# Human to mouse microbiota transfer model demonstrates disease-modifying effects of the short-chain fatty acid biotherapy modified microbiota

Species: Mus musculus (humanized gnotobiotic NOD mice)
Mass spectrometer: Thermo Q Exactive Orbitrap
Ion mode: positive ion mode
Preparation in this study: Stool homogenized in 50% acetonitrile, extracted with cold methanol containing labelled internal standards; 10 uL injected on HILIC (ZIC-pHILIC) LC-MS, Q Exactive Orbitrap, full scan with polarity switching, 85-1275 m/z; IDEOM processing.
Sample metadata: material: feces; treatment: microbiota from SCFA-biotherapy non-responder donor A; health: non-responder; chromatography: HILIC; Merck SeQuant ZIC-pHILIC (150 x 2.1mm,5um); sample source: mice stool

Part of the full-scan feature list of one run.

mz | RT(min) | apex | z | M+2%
410.2013 | 10.98 | 1.0e6 | - | -
272.1250 | 11.00 | 3.0e6 | - | -
179.1071 | 11.00 | 1.9e6 | - | -
248.1496 | 11.00 | 1.5e6 | - | -
376.1604 | 11.00 | 1.4e6 | - | -
382.1974 | 11.00 | 1.1e6 | - | -
383.1447 | 11.00 | 1.1e6 | - | -
270.1460 | 11.00 | 1.1e6 | - | -
404.1550 | 11.00 | 9.7e5 | - | -
565.1562 | 11.01 | 3.5e6 | - | -
260.1497 | 11.01 | 3.0e6 | - | -
178.0715 | 11.01 | 2.4e6 | - | -
225.1124 | 11.01 | 2.0e6 | - | -
335.1449 | 11.01 | 1.6e6 | - | -
227.1141 | 11.01 | 1.4e6 | - | -
241.1067 | 11.01 | 1.2e6 | - | -
265.1051 | 11.03 | 2.7e6 | - | -
217.0902 | 11.03 | 1.3e6 | - | -
384.1880 | 11.03 | 1.1e6 | - | -
210.0767 | 11.04 | 4.1e6 | - | -
297.1811 | 11.04 | 2.5e6 | - | -
174.1241 | 11.04 | 2.3e6 | - | -
140.0690 | 11.04 | 1.0e6 | - | -
255.1456 | 11.06 | 1.6e6 | - | -
362.1567 | 11.06 | 1.3e6 | - | -
416.1558 | 11.06 | 1.3e6 | - | -
200.1288 | 11.06 | 1.1e6 | - | -
242.1392 | 11.06 | 1.0e6 | - | -
456.2104 | 11.06 | 1.0e6 | - | -
375.1917 | 11.07 | 3.6e6 | 1 | -
243.1230 | 11.07 | 2.7e6 | - | -
92.1104 | 11.07 | 1.3e6 | - | -
159.0634 | 11.07 | 1.2e6 | - | -
380.1339 | 11.07 | 9.7e5 | - | -
262.0926 | 11.07 | 9.7e5 | - | -
278.0901 | 11.09 | 2.6e6 | - | -
236.0671 | 11.09 | 1.9e6 | - | -
311.1596 | 11.09 | 1.7e6 | - | -
237.0963 | 11.09 | 1.5e6 | - | -
358.1490 | 11.09 | 1.1e6 | - | -
118.0716 | 11.09 | 9.5e5 | - | -
289.0917 | 11.10 | 3.0e6 | - | -
183.0747 | 11.10 | 2.6e6 | - | -
344.1330 | 11.10 | 1.8e6 | - | -
359.1450 | 11.10 | 1.5e6 | - | -
180.1160 | 11.10 | 1.3e6 | - | -
289.1736 | 11.10 | 1.3e6 | - | -
371.1820 | 11.10 | 1.2e6 | - | -
184.0722 | 11.10 | 1.1e6 | - | -
315.1552 | 11.10 | 9.9e5 | - | -
176.0922 | 11.12 | 3.9e6 | - | -
140.0539 | 11.13 | 4.2e6 | - | -
412.1463 | 11.13 | 2.2e6 | - | -
329.1714 | 11.13 | 1.3e6 | - | -
292.1659 | 11.13 | 1.3e6 | - | -
332.1507 | 11.15 | 2.6e6 | - | -
227.0532 | 11.15 | 2.4e6 | - | -
187.0718 | 11.15 | 2.3e6 | - | -
231.0863 | 11.15 | 1.8e6 | - | -
341.1335 | 11.15 | 1.7e6 | - | -
121.0399 | 11.15 | 1.2e6 | - | -
318.1674 | 11.15 | 9.9e5 | - | -
363.1558 | 11.15 | 9.6e5 | - | -
202.1081 | 11.17 | 4.6e6 | - | -
204.0331 | 11.17 | 4.4e6 | - | -
178.1079 | 11.17 | 2.3e6 | - | -
334.0926 | 11.17 | 2.1e6 | - | -
209.0926 | 11.17 | 1.7e6 | - | -
430.1572 | 11.17 | 1.4e6 | - | -
333.1036 | 11.17 | 9.8e5 | - | -
237.1237 | 11.17 | 9.6e5 | - | -
298.1145 | 11.18 | 1.8e6 | - | -
281.1452 | 11.18 | 1.3e6 | - | -
396.1297 | 11.18 | 1.3e6 | - | -
322.1497 | 11.18 | 1.1e6 | - | -
245.1864 | 11.18 | 1.0e6 | - | -
278.1499 | 11.20 | 1.9e6 | - | -
387.1869 | 11.20 | 1.0e6 | - | -
347.1818 | 11.20 | 1.0e6 | - | -
522.2116 | 11.20 | 9.6e5 | - | -
188.1034 | 11.21 | 4.4e6 | - | -
265.1552 | 11.21 | 3.1e6 | - | -
325.1390 | 11.21 | 1.9e6 | - | -
340.1236 | 11.21 | 1.8e6 | - | -
291.1071 | 11.21 | 1.5e6 | - | -
328.1011 | 11.21 | 1.3e6 | - | -
266.1600 | 11.21 | 1.2e6 | - | -
118.1021 | 11.21 | 1.0e6 | - | -
906.4923 | 11.21 | 9.6e5 | - | -
280.1653 | 11.23 | 1.5e6 | - | -
194.0820 | 11.23 | 1.4e6 | - | -
118.0952 | 11.23 | 1.4e6 | - | -
282.1085 | 11.23 | 1.3e6 | - | -
190.0715 | 11.23 | 1.2e6 | - | -
599.2536 | 11.23 | 1.1e6 | - | -
172.0973 | 11.23 | 1.1e6 | - | -
322.1292 | 11.23 | 1.0e6 | - | -
202.0715 | 11.24 | 1.2e6 | - | -
322.1887 | 11.26 | 2.0e6 | - | -
385.1603 | 11.26 | 1.2e6 | - | -
307.1024 | 11.26 | 1.0e6 | - | -
211.0948 | 11.27 | 1.8e6 | - | -
119.0553 | 11.27 | 1.3e6 | - | -
144.1023 | 11.29 | 4.8e6 | - | -
238.1291 | 11.29 | 1.4e6 | - | -
369.1664 | 11.29 | 1.3e6 | - | -
165.1027 | 11.29 | 1.3e6 | - | -
288.0890 | 11.29 | 1.2e6 | - | -
372.1413 | 11.29 | 1.2e6 | - | -
141.0549 | 11.29 | 9.7e5 | - | -
128.0708 | 11.30 | 5.0e6 | - | -
195.1135 | 11.30 | 3.2e6 | - | -
256.1299 | 11.30 | 3.1e6 | - | -
236.1287 | 11.30 | 2.5e6 | - | -
274.1281 | 11.30 | 2.2e6 | - | -
243.0979 | 11.30 | 1.9e6 | - | -
206.1393 | 11.30 | 1.3e6 | - | -
333.1548 | 11.30 | 1.2e6 | - | -
344.1475 | 11.30 | 1.0e6 | - | -
213.0967 | 11.32 | 4.9e6 | - | -
272.1362 | 11.32 | 3.4e6 | - | -
345.1306 | 11.32 | 2.9e6 | - | -
264.0868 | 11.32 | 2.0e6 | - | -
180.0870 | 11.32 | 2.0e6 | - | -
343.1983 | 11.32 | 1.7e6 | - | -
245.1612 | 11.32 | 1.5e6 | - | -
416.1560 | 11.32 | 1.2e6 | - | -
404.1557 | 11.32 | 1.1e6 | - | -
389.2509 | 11.32 | 9.8e5 | - | -
375.2243 | 11.32 | 9.7e5 | - | -
401.1928 | 11.32 | 9.4e5 | - | -
158.0928 | 11.33 | 2.9e6 | - | -
335.1612 | 11.33 | 1.0e6 | - | -
201.0764 | 11.33 | 9.8e5 | - | -
216.0984 | 11.35 | 4.8e6 | - | -
191.1032 | 11.35 | 2.7e6 | - | -
296.0743 | 11.35 | 2.3e6 | - | -
104.0530 | 11.35 | 2.3e6 | - | -
341.1702 | 11.35 | 2.3e6 | - | -
198.0878 | 11.35 | 2.0e6 | - | -
367.1501 | 11.35 | 1.8e6 | - | -
553.2628 | 11.35 | 9.6e5 | - | -
357.1643 | 11.36 | 3.7e6 | - | -
359.2406 | 11.36 | 2.8e6 | - | -
271.1288 | 11.36 | 2.7e6 | - | -
294.1817 | 11.36 | 2.6e6 | - | -
468.1715 | 11.36 | 1.2e6 | - | -
415.1723 | 11.36 | 1.2e6 | - | -
357.2107 | 11.36 | 1.2e6 | - | -
352.1870 | 11.36 | 1.0e6 | - | -
228.0870 | 11.38 | 4.7e6 | - | -
277.1182 | 11.38 | 3.5e6 | - | -
246.0975 | 11.39 | 4.4e6 | - | -
380.1561 | 11.39 | 2.6e6 | - | -
310.0909 | 11.39 | 1.5e6 | - | -
336.1925 | 11.39 | 1.1e6 | - | -
182.0932 | 11.41 | 1.4e6 | - | -
344.0926 | 11.41 | 1.3e6 | - | -
356.7092 | 11.42 | 2.8e6 | - | -
182.1026 | 11.42 | 1.7e6 | - | -
273.1565 | 11.42 | 1.4e6 | - | -
361.2451 | 11.42 | 1.3e6 | - | -
321.1448 | 11.42 | 1.1e6 | - | -
252.1230 | 11.42 | 1.1e6 | - | -
306.1551 | 11.42 | 9.6e5 | - | -
138.0490 | 11.42 | 9.6e5 | - | -
410.1309 | 11.44 | 3.4e6 | 1 | -
286.1420 | 11.44 | 2.5e6 | - | -
186.0879 | 11.44 | 2.3e6 | - | -
331.1000 | 11.44 | 1.9e6 | - | -
314.1725 | 11.44 | 1.9e6 | - | -
188.0560 | 11.44 | 1.4e6 | - | -
262.1846 | 11.44 | 1.0e6 | - | -
227.1395 | 11.45 | 2.4e6 | - | -
251.1397 | 11.45 | 2.0e6 | - | -
240.1091 | 11.45 | 1.2e6 | - | -
331.2346 | 11.47 | 3.4e6 | 1 | -
328.1704 | 11.47 | 2.6e6 | - | -
391.1883 | 11.47 | 1.1e6 | - | -
283.1286 | 11.48 | 3.4e6 | - | -
249.1242 | 11.48 | 1.7e6 | - | -
371.1595 | 11.48 | 1.7e6 | - | -
263.0894 | 11.48 | 9.6e5 | - | -
276.1439 | 11.50 | 2.6e6 | - | -
219.0868 | 11.50 | 2.0e6 | - | -
313.1384 | 11.51 | 2.5e6 | - | -
180.0774 | 11.51 | 1.5e6 | - | -
434.1658 | 11.53 | 2.5e6 | - | -
317.1347 | 11.53 | 1.4e6 | - | -
290.1597 | 11.53 | 1.0e6 | - | -
138.0553 | 11.55 | 3.6e6 | - | -
188.0713 | 11.56 | 4.6e6 | - | -
410.1599 | 11.56 | 9.8e5 | - | -
158.0452 | 11.58 | 2.0e6 | - | -
231.1344 | 11.58 | 1.2e6 | - | -
320.1631 | 11.59 | 2.4e6 | - | -
225.0873 | 11.59 | 2.4e6 | - | -
315.1180 | 11.59 | 1.8e6 | - | -
197.0539 | 11.59 | 1.6e6 | - | -
241.0821 | 11.59 | 1.1e6 | - | -
293.1138 | 11.61 | 2.6e6 | - | -
197.0927 | 11.62 | 2.9e6 | 1 | -
240.1233 | 11.62 | 2.7e6 | - | -
245.0635 | 11.62 | 1.2e6 | - | -
237.0871 | 11.62 | 1.1e6 | - | -
456.1487 | 11.62 | 1.1e6 | - | -
465.2717 | 11.62 | 9.8e5 | - | -
186.0767 | 11.64 | 4.9e6 | - | -
211.1063 | 11.64 | 2.5e6 | - | -
414.2026 | 11.64 | 2.4e6 | - | -
176.1286 | 11.64 | 1.8e6 | - | -
173.1290 | 11.64 | 1.4e6 | - | -
140.0822 | 11.64 | 1.3e6 | - | -
171.0656 | 11.64 | 1.1e6 | - | -
270.1458 | 11.64 | 9.6e5 | - | -
295.1656 | 11.65 | 2.5e6 | - | -
217.0692 | 11.65 | 1.7e6 | - | -
100.0394 | 11.65 | 1.3e6 | - | -
207.0870 | 11.67 | 2.3e6 | - | -
153.0550 | 11.67 | 1.7e6 | - | -
270.1088 | 11.67 | 1.2e6 | - | -
375.1396 | 11.67 | 9.8e5 | - | -
381.1873 | 11.67 | 9.8e5 | - | -
127.0392 | 11.68 | 1.8e6 | - | -
357.2501 | 11.68 | 1.4e6 | - | -
188.1034 | 11.68 | 1.3e6 | - | -
329.1346 | 11.68 | 1.0e6 | - | -
349.1604 | 11.70 | 1.0e6 | - | -
382.1682 | 11.70 | 1.0e6 | - | -
413.1929 | 11.71 | 1.2e6 | - | -
379.1987 | 11.73 | 3.3e6 | - | -
259.0928 | 11.73 | 1.1e6 | - | -
291.1335 | 11.73 | 1.1e6 | - | -
385.1737 | 11.74 | 1.2e6 | - | -
265.1302 | 11.74 | 1.1e6 | - | -
185.0644 | 11.76 | 4.8e6 | 1 | -
214.1081 | 11.76 | 2.8e6 | - | -
255.1082 | 11.76 | 1.2e6 | - | -
314.1436 | 11.76 | 1.2e6 | - | -
222.1341 | 11.77 | 3.9e6 | - | -
295.0913 | 11.77 | 1.3e6 | - | -
118.0501 | 11.77 | 1.2e6 | - | -
337.1236 | 11.77 | 1.0e6 | - | -
271.0927 | 11.77 | 1.0e6 | - | -
306.1550 | 11.77 | 1.0e6 | - | -
348.1775 | 11.77 | 9.5e5 | - | -
148.0972 | 11.79 | 4.1e6 | - | -
213.0875 | 11.79 | 2.2e6 | - | -
301.1388 | 11.79 | 1.6e6 | - | -
418.2303 | 11.79 | 1.1e6 | - | -
127.0505 | 11.80 | 3.9e6 | - | -
342.0804 | 11.80 | 1.1e6 | - | -
264.1088 | 11.82 | 5.0e6 | - | -
227.1143 | 11.82 | 3.4e6 | - | -
184.0719 | 11.82 | 2.1e6 | - | -
362.1442 | 11.82 | 1.8e6 | - | -
214.1191 | 11.82 | 1.0e6 | - | -
206.0453 | 11.83 | 2.6e6 | - | -
310.1764 | 11.83 | 1.9e6 | - | -
319.1507 | 11.83 | 1.7e6 | - | -
342.2109 | 11.83 | 1.5e6 | - | -
499.2043 | 11.83 | 1.4e6 | - | -
386.1567 | 11.85 | 4.8e6 | - | -
346.1113 | 11.85 | 2.4e6 | - | -
205.0825 | 11.87 | 3.4e6 | - | -
306.1193 | 11.87 | 3.1e6 | - | -
266.0757 | 11.87 | 3.0e6 | - | -
133.1168 | 11.87 | 2.6e6 | - | -
323.1609 | 11.87 | 1.3e6 | - | -
285.1573 | 11.87 | 1.2e6 | - | -
202.1193 | 11.88 | 1.8e6 | - | -
279.1084 | 11.88 | 1.7e6 | - | -
302.1228 | 11.88 | 1.3e6 | - | -
192.1238 | 11.88 | 1.3e6 | - | -
180.0664 | 11.88 | 1.3e6 | - | -
266.1132 | 11.90 | 1.3e6 | - | -
230.1393 | 11.91 | 4.2e6 | - | -
323.1236 | 11.91 | 1.2e6 | - | -
306.1502 | 11.91 | 1.2e6 | - | -
313.1523 | 11.91 | 1.1e6 | - | -
220.0821 | 11.91 | 9.9e5 | - | -
347.1247 | 11.93 | 3.7e6 | - | -
228.0985 | 11.93 | 3.2e6 | - | -
329.0846 | 11.93 | 2.4e6 | - | -
355.1488 | 11.93 | 2.3e6 | - | -
358.1624 | 11.93 | 1.4e6 | - | -
317.1611 | 11.93 | 1.0e6 | - | -
427.1835 | 11.94 | 2.4e6 | - | -
188.0382 | 11.94 | 1.2e6 | - | -
424.1816 | 11.94 | 1.0e6 | - | -
230.1226 | 11.96 | 1.4e6 | - | -
208.6351 | 11.96 | 1.3e6 | - | -
514.2512 | 11.96 | 1.2e6 | - | -
289.2068 | 11.96 | 1.1e6 | - | -
293.1499 | 11.96 | 1.1e6 | - | -
263.1115 | 11.97 | 2.4e6 | - | -
145.0474 | 11.97 | 1.9e6 | - | -
398.1442 | 12.00 | 1.3e6 | - | -
262.0821 | 12.00 | 1.2e6 | - | -
273.1074 | 12.02 | 3.6e6 | - | -
243.1074 | 12.02 | 2.4e6 | - | -
144.0771 | 12.02 | 2.4e6 | - | -
165.0551 | 12.02 | 2.2e6 | - | -
184.1086 | 12.02 | 2.1e6 | - | -
183.0658 | 12.02 | 2.0e6 | - | -
209.1396 | 12.02 | 2.0e6 | - | -
389.2118 | 12.02 | 1.5e6 | - | -
388.2557 | 12.02 | 1.5e6 | - | -
177.0876 | 12.02 | 1.4e6 | - | -
284.1253 | 12.02 | 1.3e6 | - | -
375.1885 | 12.02 | 1.3e6 | - | -
168.1024 | 12.02 | 1.3e6 | - | -
332.1933 | 12.02 | 1.2e6 | - | -
272.1491 | 12.02 | 1.2e6 | - | -
147.1132 | 12.02 | 1.2e6 | - | -
416.1552 | 12.02 | 1.1e6 | - | -
253.0822 | 12.03 | 1.7e6 | - | -
264.1449 | 12.03 | 1.3e6 | - | -
416.2622 | 12.03 | 1.1e6 | - | -
344.1480 | 12.03 | 9.8e5 | - | -
224.0560 | 12.03 | 9.8e5 | - | -
331.1300 | 12.05 | 1.3e6 | - | -
261.2007 | 12.05 | 1.0e6 | - | -
234.0435 | 12.05 | 9.6e5 | - | -
383.1928 | 12.05 | 9.6e5 | - | -
246.0597 | 12.06 | 1.5e6 | - | -
247.0799 | 12.08 | 1.8e6 | - | -
168.0660 | 12.09 | 4.6e6 | - | -
234.0778 | 12.09 | 4.2e6 | - | -
363.1406 | 12.09 | 4.0e6 | 1 | -
213.1239 | 12.09 | 3.7e6 | - | -
204.1237 | 12.09 | 3.2e6 | - | -
170.0929 | 12.09 | 2.4e6 | - | -
399.1866 | 12.09 | 2.4e6 | - | -
257.1865 | 12.09 | 2.0e6 | - | -
313.1763 | 12.09 | 1.4e6 | - | -
375.2364 | 12.09 | 1.4e6 | - | -
349.1771 | 12.09 | 1.2e6 | - | -
338.1442 | 12.09 | 1.0e6 | - | -
209.0926 | 12.09 | 9.9e5 | - | -
304.1393 | 12.11 | 3.1e6 | - | -
217.1553 | 12.11 | 1.3e6 | - | -
348.1274 | 12.11 | 1.2e6 | - | -
187.0719 | 12.12 | 3.7e6 | - | -
279.1309 | 12.12 | 2.9e6 | - | -
211.1447 | 12.12 | 1.2e6 | - | -
173.0427 | 12.14 | 3.9e6 | - | -
325.1010 | 12.14 | 2.2e6 | - | -
235.1086 | 12.14 | 2.0e6 | - | -
306.1562 | 12.14 | 1.2e6 | - | -
355.1633 | 12.15 | 9.8e5 | - | -
287.1603 | 12.17 | 1.7e6 | - | -
385.1227 | 12.17 | 1.3e6 | - | -
368.1913 | 12.17 | 1.3e6 | - | -
346.2092 | 12.17 | 1.1e6 | - | -
159.0769 | 12.17 | 1.1e6 | - | -
218.1390 | 12.18 | 1.4e6 | - | -
261.0954 | 12.20 | 1.0e6 | - | -
280.1047 | 12.21 | 4.9e6 | - | -
271.1411 | 12.21 | 3.1e6 | - | -
421.1829 | 12.21 | 2.5e6 | - | -
310.1294 | 12.21 | 1.3e6 | - | -
404.1655 | 12.21 | 1.1e6 | - | -
224.1134 | 12.23 | 4.3e6 | - | -
341.1473 | 12.23 | 1.2e6 | - | -
397.1365 | 12.24 | 2.6e6 | - | -
255.0967 | 12.24 | 2.0e6 | - | -
147.0768 | 12.24 | 1.0e6 | - | -
181.0977 | 12.24 | 1.0e6 | - | -
203.1032 | 12.26 | 4.7e6 | - | -
406.1020 | 12.26 | 4.5e6 | - | -
286.1426 | 12.26 | 2.2e6 | - | -
399.1798 | 12.26 | 1.7e6 | - | -
317.0848 | 12.26 | 1.6e6 | - | -
315.1552 | 12.26 | 1.0e6 | - | -
439.1877 | 12.26 | 9.8e5 | - | -
318.0814 | 12.27 | 3.6e6 | - | -
320.1346 | 12.27 | 2.3e6 | - | -
214.1192 | 12.27 | 1.9e6 | - | -
217.1186 | 12.27 | 1.3e6 | - | -
396.1519 | 12.27 | 1.1e6 | - | -
289.1531 | 12.29 | 3.6e6 | - | -
203.1397 | 12.29 | 2.5e6 | - | -
332.1709 | 12.29 | 2.1e6 | - | -
411.0573 | 12.29 | 1.9e6 | - | -
374.2391 | 12.29 | 1.7e6 | - | -
228.0332 | 12.29 | 1.5e6 | - | -
391.1818 | 12.29 | 1.2e6 | - | -
447.1587 | 12.29 | 1.1e6 | - | -
425.1775 | 12.31 | 1.1e6 | - | -
339.1541 | 12.32 | 3.0e6 | - | -
492.1698 | 12.32 | 2.0e6 | - | -
345.2249 | 12.32 | 1.6e6 | - | -
402.2453 | 12.32 | 1.1e6 | - | -
222.0767 | 12.32 | 1.1e6 | - | -
225.0744 | 12.32 | 1.0e6 | - | -
400.1466 | 12.34 | 1.2e6 | - | -
385.1612 | 12.34 | 1.1e6 | - | -
371.1944 | 12.35 | 4.5e6 | - | -
274.1405 | 12.35 | 3.4e6 | - | -
